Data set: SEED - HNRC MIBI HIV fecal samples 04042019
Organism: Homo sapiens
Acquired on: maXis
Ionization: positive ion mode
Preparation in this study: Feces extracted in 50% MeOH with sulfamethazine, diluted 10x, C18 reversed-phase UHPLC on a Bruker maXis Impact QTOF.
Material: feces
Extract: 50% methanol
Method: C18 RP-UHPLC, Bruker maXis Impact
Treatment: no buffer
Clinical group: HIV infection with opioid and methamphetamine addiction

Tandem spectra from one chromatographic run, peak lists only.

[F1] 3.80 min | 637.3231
strong (>30%): 343.1662 344.1735 637.3226
medium (5-30%): 345.1768 469.2574 470.2601 512.2396
weak (<5%): 513.2424

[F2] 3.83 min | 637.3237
strong (>30%): 343.1659 344.1733 637.3232
medium (5-30%): 345.1765 469.2571 470.2616 512.2399
weak (<5%): 513.2419

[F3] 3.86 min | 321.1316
strong (>30%): 148.0759 166.0855 194.0815
medium (5-30%): 124.0752 126.0917 134.0593 134.0945 149.0791 176.0725 195.0852 321.1308
weak (<5%): 106.0664 138.0902 167.0878 177.0766 194.1191 231.1490 259.1486

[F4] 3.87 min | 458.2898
strong (>30%): 180.1031 414.3009 458.2908
medium (5-30%): 86.0973 120.0799 166.0845 168.1000 181.1038 396.2937 415.3063 416.3093 455.2727 456.2720
weak (<5%): 110.0704 126.0905 195.1171 243.1523 331.1429

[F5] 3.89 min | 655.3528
strong (>30%): 655.3518
medium (5-30%): 343.1662 652.3463 652.8461 653.3482
weak (<5%): 89.0592 120.0816 133.0877 168.1015 180.1032 305.1547 344.1740 393.2128 437.2408 464.2162 469.2587 481.2671 653.8503

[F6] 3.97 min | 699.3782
strong (>30%): 699.3759
medium (5-30%): 89.0612 437.2363 696.3693 696.8685
weak (<5%): 86.0969 87.0451 120.0785 126.0908 133.0888 171.1136 177.1120 180.1026 245.1253 481.2611 525.2944 612.2943 697.3718

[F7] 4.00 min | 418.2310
strong (>30%): 295.1447
medium (5-30%): 126.0909 294.1366 296.1464
weak (<5%): 107.0496 168.1024 235.1239 291.1364 416.3116

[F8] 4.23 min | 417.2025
strong (>30%): 232.0974 292.1182
medium (5-30%): 126.0915 180.1021 204.1016 218.0827 220.0968 233.1016 274.1084 293.1219 417.2010
weak (<5%): 83.0858 162.0922 219.0888 221.1030 246.1112 264.1259 294.1243

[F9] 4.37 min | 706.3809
strong (>30%): 706.3804
medium (5-30%): 581.2969 582.3017
weak (<5%): 180.1024 277.1182 289.1210 343.1677 400.2229 439.1864 455.2005 456.2125 470.2585 507.2558 564.2656 580.2841 583.2978 690.3792 704.3649

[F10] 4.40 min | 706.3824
strong (>30%): 706.3818
medium (5-30%): 180.1027 404.2145 439.1902 470.2598 581.2972 582.2983 595.3434 690.3849 703.3846
weak (<5%): 275.1370 293.1501 343.1674 369.1862 418.2288 460.1738 478.1789 506.2450

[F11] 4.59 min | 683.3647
strong (>30%): 266.1029 303.1713
medium (5-30%): 180.1024 192.1027 194.1182 195.1226 204.1019 220.0968 250.1086 267.1059 268.1180 293.1862 304.1755 317.1862 319.2004 345.1800 391.1864 595.3493

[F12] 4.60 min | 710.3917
strong (>30%): 343.1655 585.3075 586.3109
medium (5-30%): 180.1018 331.1660 344.1680 404.2179 456.2499 457.2555 458.2071 460.2224 468.2509 469.2572 583.2920 584.2983 587.3104 708.3750 710.3877
